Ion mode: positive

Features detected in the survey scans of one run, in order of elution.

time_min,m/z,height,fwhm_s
13.25,256.916,1.4e1,4
13.25,101.506,1.2e1,3
13.25,101.971,5.3e0,5
13.26,158.000,1.5e1,6
13.26,167.990,6.1e0,4
13.27,363.309,9.1e0,8
13.28,125.967,1.3e1,4
13.28,100.012,1.8e1,15
13.28,128.953,1.1e1,11
13.28,116.974,5.1e0,4
13.30,337.271,4.5e1,4
13.32,142.989,1.8e1,10
13.32,398.328,1.0e1,5
13.33,243.890,3.3e1,3
13.33,223.987,1.9e1,9
13.34,113.016,3.3e1,27
13.34,115.966,3.0e1,11
13.34,417.248,2.2e1,4
13.34,114.015,1.1e1,7
13.34,401.281,9.1e0,4
13.34,158.968,3.7e1,4
13.34,263.242,9.1e0,5
13.35,158.003,1.2e1,9
13.35,570.457,8.1e0,5
13.35,484.381,7.1e0,3
13.36,263.227,1.2e1,5
13.38,113.962,2.5e1,8
13.38,101.070,1.5e1,4
13.38,338.269,1.1e1,4
13.38,130.967,7.1e0,4
13.39,158.958,2.3e1,4
13.42,113.014,2.7e1,2
13.42,165.988,2.2e1,5
13.43,243.883,3.1e1,8
13.43,102.090,8.1e0,2
13.43,540.208,5.1e0,6
13.45,245.877,1.6e1,5
13.45,487.352,1.2e1,5
13.45,138.976,8.1e0,3
13.45,140.950,7.6e0,4
